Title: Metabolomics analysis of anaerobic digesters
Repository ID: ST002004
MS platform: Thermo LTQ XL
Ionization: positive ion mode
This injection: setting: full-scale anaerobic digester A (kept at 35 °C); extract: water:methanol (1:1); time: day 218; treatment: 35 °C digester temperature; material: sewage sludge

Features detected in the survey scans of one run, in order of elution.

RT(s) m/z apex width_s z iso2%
634 64.010 1.7e4 19 - -
635 186.980 3.6e4 12 - -
635 543.150 2.5e4 9 - -
635 186.976 2.3e4 13 - -
636 64.017 1.3e5 4 - -
636 186.987 9.7e4 10 - -
636 268.983 2.4e4 10 - -
637 146.018 4.1e5 43 - -
637 268.992 1.6e5 7 - -
637 269.012 5.3e4 6 - -
637 268.987 4.5e4 10 - -
637 351.011 4.3e4 28 - -
638 186.999 2.9e5 18 - -
638 186.992 2.7e5 10 - -
638 269.004 1.8e5 16 - -
638 104.986 9.5e4 17 - -
638 331.081 5.2e4 10 - -
638 269.021 3.4e4 6 - -
638 568.176 3.3e4 17 - -
638 286.971 1.9e4 6 - -
639 104.976 9.5e4 10 - -
639 374.963 4.6e4 16 - -
639 254.983 3.4e4 18 - -
640 188.999 1.1e5 27 - -
640 268.977 3.8e4 7 - -
640 326.067 2.8e4 12 - -
640 419.276 1.8e4 9 - -
641 434.008 1.5e5 24 - -
641 271.002 1.0e5 19 - -
641 517.011 2.8e4 18 - -
641 391.103 2.7e4 41 - -
641 93.808 2.0e4 10 - -
641 268.983 4.9e4 23 - -
641 269.018 2.6e4 11 - -
642 194.669 2.3e4 7 - -
643 679.015 1.4e5 21 1 -
643 104.982 4.4e4 22 - -
643 105.242 2.1e4 27 - -
643 90.976 2.0e4 8 - -
644 105.023 1.1e5 4 - -
644 104.961 1.1e5 37 - -
644 761.018 6.5e4 21 - -
644 435.009 3.6e4 18 - -
644 105.017 3.3e4 10 - -
644 61.310 2.8e4 52 - -
644 66.149 2.7e4 50 - -
646 597.010 3.2e5 23 - -
646 106.045 2.1e4 19 - -
646 413.083 2.1e4 12 - -
647 82.026 1.1e5 38 - -
647 612.986 1.6e4 7 - -
648 186.991 1.8e5 5 - -
648 187.000 1.4e5 11 - -
648 576.086 3.7e4 64 - -
648 330.063 2.0e4 6 - -
649 105.023 1.0e5 9 - -
649 331.081 5.3e4 10 - -
649 456.966 1.7e4 14 - -
650 308.088 2.1e4 5 - -
650 269.020 1.9e4 12 - -
650 93.809 1.9e4 38 - -
651 598.013 5.6e4 16 - -
651 408.960 4.5e4 5 - -
652 325.073 5.2e4 16 - -
652 413.084 3.1e4 14 - -
652 106.971 2.3e4 12 - -
653 268.993 1.2e5 9 - -
653 187.003 8.2e4 17 - -
653 292.959 5.2e4 52 - -
653 268.985 4.6e4 14 - -
653 269.013 4.3e4 26 - -
654 246.923 1.4e5 12 - -
654 187.004 5.9e4 7 - -
654 410.929 5.4e4 14 - -
654 186.976 3.4e4 10 - -
654 62.981 2.9e4 51 - -
654 508.990 2.6e4 19 - -
654 187.011 2.2e4 10 - -
654 187.012 1.9e4 7 - -
654 142.938 1.8e5 16 - -
654 106.996 7.7e4 27 - -
654 192.141 1.9e4 7 - -
655 328.926 1.0e5 10 - -
655 332.074 3.7e4 45 - -
655 492.932 3.0e4 11 - -
655 187.008 2.5e4 6 - -
655 81.987 1.8e4 10 - -
656 164.920 1.6e5 14 - -
656 104.976 6.8e4 5 - -
656 105.005 3.1e4 13 - -
656 371.079 2.6e4 10 - -
656 62.060 2.5e4 25 - -
657 80.948 1.3e5 29 - -
657 447.076 2.8e4 10 - -
657 453.082 2.4e4 10 - -
658 414.077 2.3e4 32 - -
658 495.086 1.8e4 9 - -
659 595.198 2.3e4 17 - -
660 194.671 1.5e4 18 - -
661 258.131 6.3e4 11 - -
661 331.081 5.0e4 18 - -
661 246.951 4.5e4 51 - -
661 269.018 1.9e4 15 - -
661 428.055 1.5e4 6 - -
661 187.003 5.1e4 20 - -
662 325.072 4.5e4 19 - -
662 254.983 1.8e4 13 - -
663 128.953 7.4e4 37 - -
663 328.954 1.5e4 20 - -
664 268.977 2.7e4 17 - -
664 164.947 1.9e4 16 - -
664 375.251 1.8e4 13 - -
665 287.116 6.5e4 7 - -
665 162.950 5.6e4 33 - -
665 308.089 2.7e4 8 - -
666 244.954 1.3e5 51 - -
666 130.158 4.0e4 6 - -
666 426.988 3.5e4 20 - -
666 186.958 3.3e4 24 - -
666 187.032 2.9e4 30 - -
666 490.963 2.3e4 28 - -
666 432.981 1.9e4 6 - -
667 186.991 1.6e5 5 - -
667 187.000 1.4e5 6 - -
667 268.993 8.8e4 10 - -
667 269.007 7.7e4 13 - -
667 186.988 6.7e4 7 - -
667 268.986 4.0e4 12 - -
667 615.184 3.0e4 19 - -
668 186.999 1.4e5 21 - -
668 658.091 2.2e4 16 - -
668 80.948 1.5e5 16 - -
668 450.649 4.8e4 17 2 -
668 173.788 1.8e4 70 - -
668 443.628 1.6e4 6 - -
669 320.094 3.5e4 14 - -
669 122.964 3.0e4 13 - -
669 508.990 2.5e4 17 - -
669 186.971 1.6e4 3 - -
669 268.935 1.4e4 9 - -
670 412.081 2.2e5 76 - -
670 104.988 1.2e5 4 - -
670 104.977 6.2e4 9 - -
670 105.043 1.8e4 8 - -
671 59.060 3.7e5 15 - -
671 594.204 3.7e4 19 - -
671 483.621 2.5e4 10 - -
671 64.023 2.4e4 4 - -
672 104.961 6.3e4 24 - -
672 326.957 4.1e4 19 - -
672 286.118 4.1e4 7 - -
672 128.953 4.0e4 7 - -
672 106.045 3.2e4 5 - -
672 64.008 2.8e4 31 - -
672 268.103 1.7e4 6 - -
672 330.061 1.6e4 16 - -
672 268.870 1.1e4 7 - -
673 344.984 1.0e5 39 - -
673 104.989 1.0e5 17 - -
673 82.945 6.4e4 6 - -
673 121.974 3.0e4 7 - -
673 495.087 2.3e4 11 - -
673 106.971 1.7e4 6 - -
673 262.897 1.3e4 6 - -
674 226.988 7.2e4 49 - -
674 331.080 4.1e4 4 - -
674 392.095 2.2e4 10 - -
674 453.083 1.8e4 10 - -
674 268.993 5.4e4 15 - -
674 408.961 4.5e4 5 - -
675 187.000 7.4e4 9 - -
676 452.635 3.7e4 12 - -
676 507.328 3.3e4 20 - -
677 166.106 1.8e4 3 - -
677 105.039 1.4e4 9 - -
678 658.090 1.5e4 14 - -
679 448.978 7.2e4 44 - -
679 331.080 4.0e4 4 - -
680 186.992 8.3e4 7 - -
680 413.084 2.7e4 31 - -
680 106.971 2.5e4 38 - -
680 288.117 1.9e4 12 - -
680 367.979 1.8e4 39 - -
680 194.673 1.3e4 8 - -
681 140.068 2.8e4 17 - -
681 286.121 1.8e4 7 - -
681 451.615 1.8e4 7 - -
681 353.005 1.3e4 9 - -
682 105.000 3.2e4 4 - -
682 365.073 2.4e4 11 - -
682 107.966 1.5e4 24 - -
683 80.948 1.3e5 24 - -
683 262.981 1.0e5 145 - -
683 331.081 4.5e4 23 - -
683 218.033 1.2e4 6 - -
684 325.073 5.3e4 9 - -
684 165.113 3.3e4 6 - -
684 105.007 2.9e4 9 - -
684 204.141 9.4e3 11 - -
685 434.010 2.0e4 14 - -
686 64.014 4.8e4 6 - -
686 530.980 3.7e4 29 - -
687 286.970 4.1e4 20 - -
687 460.622 1.7e4 10 - -
688 186.999 4.6e4 18 - -
688 65.012 1.7e4 30 - -
688 99.360 1.3e4 10 - -
689 136.940 1.3e5 7 - -
689 325.072 6.5e4 8 - -
689 120.969 3.0e4 5 - -
689 186.976 1.9e4 15 - -
689 449.980 1.3e4 8 - -
689 164.029 1.2e4 11 - -
690 463.625 3.0e4 32 - -
690 308.933 1.5e4 4 - -
691 121.969 2.5e4 38 - -
691 382.949 2.4e4 49 - -
691 311.095 1.9e4 28 - -
691 326.957 1.8e4 10 - -
692 173.078 1.3e4 4 - -
693 392.095 2.0e4 33 - -
693 187.003 1.7e4 18 - -
693 104.110 1.2e4 9 - -
694 186.991 6.6e4 13 - -
694 120.963 4.0e4 11 - -
694 104.108 2.8e4 10 - -
694 148.060 2.8e4 19 - -
695 366.975 1.8e5 47 - -
695 180.987 6.5e4 11 - -
695 204.967 4.4e4 31 - -
695 310.099 3.0e4 18 - -
695 178.924 1.6e4 12 - -
695 611.172 1.3e4 3 - -
695 453.083 2.2e4 21 - -
695 330.060 2.2e4 11 - -
695 368.974 1.5e4 8 - -
695 194.679 1.3e4 61 - -
695 187.007 1.2e4 7 - -
695 268.188 1.2e4 12 - -
696 451.150 2.3e4 40 - -
696 347.055 1.7e4 16 - -
696 308.933 1.6e4 10 - -
697 242.962 3.0e4 25 - -
697 597.172 2.6e4 29 - -
697 82.945 2.5e4 9 - -
697 114.091 1.5e4 19 - -
698 326.065 5.6e4 12 - -
698 260.928 3.7e4 32 - -
698 510.057 2.5e4 25 - -
698 362.025 1.6e4 17 - -
698 262.925 1.6e4 17 - -
699 310.092 1.4e5 128 - -
699 494.083 1.0e5 67 - -
699 268.097 2.6e4 27 - -
699 320.094 2.3e4 31 - -
699 595.197 2.1e4 35 - -
699 491.609 1.9e4 7 - -
699 460.621 1.7e4 19 - -
700 60.044 4.2e5 14 - -
700 203.972 3.0e4 33 - -
700 268.103 1.9e4 21 - -
700 435.250 1.9e4 25 - -
701 375.250 2.6e4 22 - -
701 464.125 1.3e4 11 - -
702 104.105 3.2e4 10 - -
702 413.085 2.3e4 16 - -
702 309.099 2.1e5 114 - -
702 346.051 1.2e5 34 - -
702 300.946 8.4e4 40 - -
702 406.072 7.8e4 28 - -
702 609.175 7.0e4 26 1 -
702 308.101 5.7e4 7 - -
702 428.054 5.1e4 35 - -
702 138.938 4.0e4 11 - -
702 165.113 3.6e4 9 - -
702 220.941 2.1e4 34 - -
702 268.977 1.2e4 15 - -
703 104.989 5.3e4 7 - -
703 246.951 1.8e4 10 - -
704 158.996 2.9e4 18 - -
704 308.104 2.8e4 25 - -
704 286.107 2.4e4 11 - -
704 286.120 2.2e4 16 - -
704 302.944 1.2e4 15 - -
704 611.355 1.0e4 8 - -
705 458.636 3.8e4 14 1 -
705 308.087 2.9e4 31 - -
705 451.646 1.8e4 7 - -
705 324.079 1.7e4 7 - -
705 326.957 1.5e4 11 - -
705 508.989 1.0e4 7 - -
705 444.027 9.3e3 10 - -
706 611.171 1.3e4 9 - -
706 368.051 1.3e4 20 - -
707 321.046 1.4e4 11 - -
708 82.026 5.0e4 36 - -
708 594.204 3.7e4 23 - -
709 195.079 2.2e5 16 - -
709 200.023 1.4e5 35 - -
709 212.106 4.0e4 7 - -
709 330.061 1.2e4 5 - -
709 178.924 1.1e4 11 - -
709 327.071 9.7e3 5 - -
709 217.061 1.0e5 17 - -
709 255.017 2.0e4 12 - -
709 105.007 1.9e4 6 - -
709 105.000 1.4e4 6 - -
709 348.049 1.2e4 11 - -
709 464.307 1.0e4 10 - -
710 239.043 4.0e4 13 - -
710 64.022 1.5e4 15 - -
710 164.029 8.9e3 9 - -
711 218.943 1.3e5 54 - -
711 326.068 7.5e4 6 - -
711 104.976 2.1e4 13 - -
711 196.083 1.5e4 5 - -
712 308.088 2.7e4 46 - -
712 324.062 1.2e4 9 - -
712 464.952 1.1e4 12 - -
713 77.071 1.4e4 55 - -
714 122.964 9.2e4 61 - -
714 165.113 4.0e4 11 - -
714 233.035 3.9e4 13 - -
714 122.945 1.4e4 39 - -
715 107.966 1.3e4 13 - -
716 156.042 2.9e4 11 - -
716 120.969 1.8e4 9 - -
716 286.123 1.6e4 8 - -
717 96.921 5.3e4 9 - -
717 180.987 5.3e4 5 - -
717 78.955 2.2e4 8 - -
717 214.084 1.0e4 13 - -
718 98.918 1.8e4 34 - -
718 262.925 1.6e4 8 - -
719 325.073 8.3e4 19 - -
719 360.958 3.5e4 36 - -
719 76.075 3.2e4 13 - -
719 144.927 2.1e4 56 - -
720 331.080 2.6e4 7 - -
720 196.083 9.5e3 11 - -
720 524.305 8.7e3 7 - -
721 311.095 1.5e4 41 - -
721 105.007 1.5e4 16 - -
721 176.139 1.0e4 8 - -
722 186.991 2.4e4 11 - -
723 104.107 4.2e5 11 - -
723 74.096 5.6e4 34 - -
723 112.896 2.1e4 8 - -
723 442.961 1.4e4 14 - -
724 362.025 1.9e4 20 - -
724 106.996 1.7e4 22 - -
724 347.054 1.0e4 9 - -
724 164.947 9.1e3 11 - -
724 193.143 8.9e3 8 - -
724 352.005 8.8e3 6 - -
724 178.924 1.2e4 12 - -
724 384.025 1.0e4 10 - -
726 308.102 3.3e4 16 - -
726 331.081 2.6e4 15 - -
726 158.012 1.3e4 22 - -
727 286.120 4.5e4 33 - -
727 286.106 3.6e4 20 - -
727 308.106 1.4e4 7 - -
728 82.945 1.6e4 19 - -
728 269.101 1.4e4 9 - -
728 392.095 1.2e4 16 - -
728 308.933 8.4e3 8 - -
729 286.101 1.3e4 5 - -
729 347.031 1.0e4 11 - -
730 96.921 6.7e4 40 - -
730 81.987 5.9e4 23 - -
730 101.070 2.3e4 17 - -
730 186.991 1.9e4 14 - -
730 458.348 1.4e4 6 - -
730 65.012 1.3e4 17 - -
730 276.901 1.2e4 6 - -
730 146.093 1.2e4 11 - -
730 214.083 9.0e3 8 - -
732 325.072 7.1e4 9 - -
732 142.938 1.6e4 14 - -
732 471.354 1.3e4 14 - -
732 140.068 1.3e4 18 - -
732 493.336 7.7e3 6 - -
733 165.113 5.0e4 15 - -
733 112.895 2.6e4 22 - -
733 98.919 1.5e4 11 - -
735 288.117 2.3e4 53 - -
735 279.159 2.3e4 4 - -
735 551.354 1.5e4 26 - -
735 106.971 1.2e4 34 - -
735 286.254 7.5e3 23 - -
736 165.109 3.9e4 28 - -
737 366.054 3.0e4 47 - -
737 286.108 2.2e4 6 - -
737 203.972 1.0e4 4 - -
738 178.924 1.3e4 4 - -
739 464.306 1.4e4 16 - -
739 458.347 1.0e4 14 - -
739 277.061 1.0e4 8 - -
739 261.131 8.6e3 8 - -
